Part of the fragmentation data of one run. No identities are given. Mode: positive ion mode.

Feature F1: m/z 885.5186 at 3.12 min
144.078 = 8
150.090 = 10
211.117 = 8
225.140 = 10
238.119 = 7
266.140 = 9
270.137 = 8
283.134 = 10
299.190 = 6
301.128 = 9
304.190 = 6
317.189 = 8
324.201 = 7
325.153 = 11
343.166 = 84
344.180 = 7
376.202 = 10
377.212 = 17
378.222 = 9
390.211 = 6
435.217 = 6
436.217 = 6
449.230 = 6
503.310 = 6
509.250 = 13
510.223 = 9
510.262 = 36
511.263 = 13
635.282 = 6
635.348 = 66
636.343 = 27
760.426 = 81
761.433 = 44
762.456 = 13
883.492 = 7
885.512 = 100

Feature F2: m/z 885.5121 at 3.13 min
150.089 = 6
152.070 = 6
212.118 = 4
223.125 = 5
225.141 = 11
239.154 = 5
270.135 = 5
283.138 = 5
284.147 = 8
297.161 = 5
304.186 = 6
305.188 = 7
316.181 = 4
343.165 = 62
344.164 = 7
350.230 = 4
376.209 = 5
377.206 = 14
378.214 = 5
437.227 = 4
438.228 = 4
450.234 = 4
468.250 = 8
492.255 = 4
502.295 = 4
509.254 = 6
510.263 = 10
511.257 = 7
562.290 = 5
635.348 = 39
636.343 = 22
637.342 = 6
760.429 = 59
761.433 = 27
762.422 = 5
885.514 = 100

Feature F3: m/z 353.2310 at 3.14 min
81.031 = 7
119.071 = 6
124.119 = 6
153.128 = 6
167.036 = 6
182.071 = 9
189.070 = 9
191.062 = 8
197.091 = 4
207.109 = 6
208.136 = 5
215.070 = 6
215.117 = 8
233.097 = 6
250.130 = 6
253.761 = 4
253.807 = 4
255.120 = 7
271.173 = 5
282.105 = 5
316.169 = 5
321.266 = 8
327.069 = 6
351.187 = 6
353.229 = 100

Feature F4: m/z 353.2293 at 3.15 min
83.083 = 1
86.093 = 2
87.036 = 2
103.055 = 2
122.088 = 2
123.075 = 1
135.113 = 2
139.112 = 2
143.074 = 2
151.108 = 2
159.103 = 3
163.147 = 2
167.097 = 3
179.082 = 2
181.017 = 2
183.118 = 2
210.069 = 1
222.053 = 2
233.128 = 4
239.115 = 2
243.147 = 2
253.046 = 1
261.086 = 2
264.197 = 3
266.128 = 2
267.170 = 3
269.132 = 1
274.079 = 2
278.086 = 2
290.174 = 1
291.101 = 3
317.850 = 2
351.143 = 3
351.214 = 12
351.276 = 4
353.227 = 100

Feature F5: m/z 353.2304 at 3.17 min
81.069 = 10
106.073 = 8
110.073 = 10
134.033 = 9
137.072 = 9
143.082 = 6
149.008 = 9
150.087 = 9
157.077 = 14
199.078 = 9
213.033 = 12
219.125 = 14
222.111 = 7
225.147 = 9
233.126 = 15
251.089 = 5
253.137 = 7
257.053 = 12
262.054 = 6
269.106 = 9
270.141 = 13
273.080 = 15
279.118 = 9
281.077 = 12
287.108 = 7
291.154 = 6
291.190 = 11
305.085 = 18
305.130 = 9
306.089 = 7
314.143 = 11
320.704 = 11
331.294 = 9
340.099 = 9
351.199 = 13
353.229 = 100

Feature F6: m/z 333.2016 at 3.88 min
149.056 = 8
165.090 = 3
183.069 = 2
185.046 = 2
195.086 = 4
231.051 = 3
233.081 = 3
254.944 = 5
258.124 = 4
261.229 = 2
264.960 = 2
275.161 = 2
289.179 = 2
300.030 = 2
311.048 = 2
314.086 = 3
316.229 = 3
317.223 = 5
326.161 = 4
331.179 = 3
333.205 = 100

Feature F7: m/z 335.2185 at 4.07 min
83.084 = 2
100.073 = 3
136.083 = 2
152.059 = 1
165.129 = 2
174.986 = 2
192.180 = 2
202.167 = 2
219.074 = 2
231.209 = 1
243.146 = 2
247.061 = 2
249.124 = 2
261.254 = 2
279.221 = 1
284.155 = 2
287.186 = 2
291.164 = 2
295.095 = 2
295.203 = 2
304.106 = 2
314.960 = 2
317.216 = 2
317.669 = 2
317.693 = 2
318.245 = 2
319.116 = 3
319.224 = 2
319.300 = 2
324.259 = 2
330.765 = 2
332.118 = 2
332.987 = 2
333.198 = 2
335.219 = 100

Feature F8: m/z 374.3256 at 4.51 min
77.005 = 11
97.099 = 7
111.121 = 6
121.100 = 11
152.039 = 8
163.156 = 8
164.095 = 14
166.094 = 7
180.102 = 7
193.196 = 8
217.917 = 12
223.052 = 10
235.043 = 8
255.230 = 100
256.234 = 11
290.166 = 7
290.927 = 9
331.218 = 5
337.188 = 6
351.186 = 9
359.287 = 6
374.330 = 65

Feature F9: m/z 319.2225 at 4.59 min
130.980 = 8
140.978 = 7
165.127 = 9
167.944 = 7
189.067 = 6
189.124 = 13
256.075 = 6
262.227 = 7
263.023 = 11
301.155 = 9
312.014 = 6
317.191 = 8
319.225 = 100

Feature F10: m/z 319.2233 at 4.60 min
121.101 = 6
246.915 = 7
256.063 = 5
286.137 = 6
317.184 = 4
319.225 = 100

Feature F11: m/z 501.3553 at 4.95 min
83.085 = 6
84.079 = 8
109.109 = 9
146.117 = 5
185.075 = 8
207.013 = 6
335.203 = 6
337.201 = 12
437.120 = 5
481.311 = 7
494.685 = 4
498.351 = 3
499.324 = 7
499.374 = 8
501.356 = 100

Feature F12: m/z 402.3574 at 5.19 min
283.264 = 100
284.267 = 18
402.358 = 94

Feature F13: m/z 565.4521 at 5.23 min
83.083 = 11
95.083 = 13
109.101 = 19
121.076 = 11
121.099 = 28
135.113 = 23
149.122 = 11
150.133 = 11
165.094 = 15
167.108 = 15
169.111 = 11
173.146 = 15
175.109 = 11
175.145 = 11
177.160 = 50
181.121 = 11
187.147 = 19
189.164 = 16
191.181 = 12
195.134 = 14
209.154 = 18
213.161 = 14
218.199 = 11
223.165 = 13
236.171 = 13
263.203 = 12
264.204 = 10
317.252 = 11
341.282 = 41
342.286 = 17
343.268 = 10
359.293 = 100
360.297 = 17
361.308 = 18
390.171 = 12
473.299 = 15

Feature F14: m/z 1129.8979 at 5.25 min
95.083 = 3
135.115 = 8
137.128 = 4
149.131 = 8
163.145 = 5
175.148 = 4
177.163 = 5
181.122 = 3
195.133 = 6
209.153 = 4
249.182 = 5
263.201 = 4
323.274 = 10
341.285 = 12
342.285 = 4
359.295 = 100
360.296 = 25
735.589 = 8
753.597 = 6
754.610 = 4

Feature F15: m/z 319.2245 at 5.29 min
209.936 = 10
239.235 = 11
319.225 = 100

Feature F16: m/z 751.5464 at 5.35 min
147.119 = 3
280.913 = 4
319.222 = 100
320.226 = 12
321.242 = 3
357.275 = 3
375.282 = 4
455.314 = 38
456.317 = 11

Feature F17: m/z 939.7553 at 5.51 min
321.211 = 12
322.221 = 5
339.221 = 100
340.222 = 18
341.220 = 3
345.239 = 9
357.232 = 83
358.232 = 22
359.240 = 3
375.243 = 28
376.251 = 5
639.489 = 82
640.490 = 20
641.487 = 5

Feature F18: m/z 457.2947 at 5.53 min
152.993 = 5
165.099 = 9
173.067 = 7
192.955 = 5
202.171 = 7
206.155 = 6
213.166 = 3
230.200 = 6
259.029 = 7
287.025 = 8
352.075 = 5
355.121 = 5
357.227 = 4
403.019 = 8
439.352 = 5
441.369 = 4
454.444 = 5
455.313 = 6
457.295 = 100

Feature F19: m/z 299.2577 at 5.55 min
81.070 = 7
83.085 = 10
95.088 = 12
97.100 = 23
99.079 = 28
109.099 = 9
111.113 = 11
115.112 = 13
121.098 = 6
123.116 = 8
125.133 = 9
135.115 = 5
137.131 = 8
143.107 = 5
163.146 = 12
167.144 = 7
175.148 = 5
176.147 = 8
179.135 = 9
181.158 = 10
182.160 = 5
193.150 = 5
193.172 = 5
196.112 = 5
225.188 = 6
235.238 = 8
245.224 = 14
246.221 = 5
252.157 = 5
253.251 = 56
261.252 = 6
263.236 = 34
280.239 = 5
281.247 = 22
282.250 = 6
299.260 = 100

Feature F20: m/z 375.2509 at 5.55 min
81.068 = 8
97.100 = 5
110.103 = 4
121.035 = 4
136.116 = 5
144.966 = 8
149.098 = 11
183.030 = 4
186.012 = 4
189.033 = 5
196.116 = 6
243.170 = 4
261.213 = 4
311.275 = 4
318.178 = 5
355.191 = 4
373.744 = 6
375.246 = 100

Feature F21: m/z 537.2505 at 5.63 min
141.073 = 4
172.972 = 3
199.063 = 3
234.099 = 3
283.264 = 4
298.133 = 3
320.047 = 3
323.138 = 3
376.178 = 3
387.152 = 4
388.168 = 8
389.204 = 4
391.202 = 4
398.905 = 3
403.184 = 13
404.203 = 19
405.206 = 12
406.206 = 5
417.200 = 11
418.218 = 16
419.222 = 15
420.084 = 4
420.226 = 13
423.239 = 4
445.187 = 3
463.221 = 9
463.338 = 5
464.211 = 8
465.237 = 4
477.233 = 4
478.234 = 38
478.308 = 4
479.237 = 8
498.227 = 3
501.234 = 4
537.250 = 100

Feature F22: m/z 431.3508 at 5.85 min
81.070 = 10
93.063 = 9
107.088 = 7
109.089 = 9
139.072 = 8
140.031 = 9
151.074 = 100
152.078 = 23
159.024 = 7
162.064 = 7
165.086 = 6
173.097 = 8
177.084 = 8
188.105 = 13
189.116 = 8
203.100 = 9
207.070 = 9
249.283 = 6
275.277 = 7
284.140 = 9
293.295 = 11
311.276 = 12
311.373 = 9
357.285 = 5
370.151 = 4
371.302 = 7
389.185 = 6
413.335 = 9
429.298 = 9
431.355 = 75

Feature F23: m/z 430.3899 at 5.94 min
311.295 = 97
312.298 = 17
430.390 = 100

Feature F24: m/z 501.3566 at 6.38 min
83.084 = 26
133.098 = 10
142.075 = 8
161.106 = 13
162.898 = 7
184.072 = 12
216.010 = 7
219.125 = 9
230.944 = 7
238.220 = 13
255.907 = 12
266.051 = 10
280.158 = 9
283.263 = 9
291.241 = 11
342.264 = 9
435.268 = 7
440.993 = 6
467.265 = 14
487.248 = 9
493.865 = 5
499.286 = 7
499.338 = 7
499.378 = 10
499.451 = 5
501.352 = 100

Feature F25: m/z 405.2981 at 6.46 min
109.095 = 13
137.064 = 14
174.019 = 16
240.223 = 8
247.250 = 10
255.883 = 9
319.189 = 8
337.167 = 13
337.202 = 10
338.194 = 6
344.803 = 6
345.206 = 5
364.162 = 7
403.198 = 8
403.292 = 10
405.302 = 100

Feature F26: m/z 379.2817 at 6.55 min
82.025 = 5
97.964 = 4
128.947 = 5
161.992 = 4
165.004 = 7
169.988 = 3
190.001 = 5
198.059 = 3
243.049 = 4
323.142 = 3
335.160 = 4
336.162 = 3
337.157 = 9
337.208 = 11
338.103 = 4
338.200 = 5
339.163 = 3
346.734 = 6
350.907 = 2
377.055 = 2
379.279 = 100

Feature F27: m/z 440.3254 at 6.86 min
95.080 = 7
119.079 = 9
122.063 = 6
131.046 = 5
132.000 = 8
132.999 = 6
149.095 = 7
159.113 = 6
165.088 = 8
169.019 = 5
171.113 = 6
175.074 = 7
176.981 = 7
179.075 = 7
180.054 = 8
186.999 = 4
188.156 = 7
193.055 = 6
197.088 = 6
197.908 = 6
199.153 = 6
213.094 = 6
220.145 = 6
246.013 = 6
257.222 = 9
281.177 = 7
297.165 = 12
306.284 = 7
325.223 = 6
351.180 = 4
369.187 = 12
374.181 = 7
396.261 = 10
411.209 = 5
421.345 = 6
440.325 = 100

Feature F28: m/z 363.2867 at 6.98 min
81.068 = 12
165.065 = 4
191.146 = 8
193.081 = 7
231.210 = 4
287.164 = 5
347.160 = 3
358.126 = 4
363.288 = 100

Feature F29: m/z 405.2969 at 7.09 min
96.922 = 7
111.124 = 7
125.022 = 15
133.099 = 9
139.067 = 5
152.965 = 6
256.127 = 5
271.058 = 5
273.230 = 5
339.208 = 6
346.267 = 4
357.235 = 10
360.335 = 4
403.221 = 8
403.285 = 5
403.349 = 6
405.295 = 100

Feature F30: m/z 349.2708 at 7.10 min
77.036 = 6
135.075 = 6
191.114 = 5
193.081 = 6
204.098 = 3
212.080 = 4
280.117 = 5
332.234 = 3
347.163 = 6
347.210 = 5
349.272 = 100

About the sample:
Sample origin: Homo sapiens
Instrument: maXis
Clinical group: healthy
Extract: methanol-water (1:1)
Material: feces
Method: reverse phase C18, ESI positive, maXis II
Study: twin study
MassIVE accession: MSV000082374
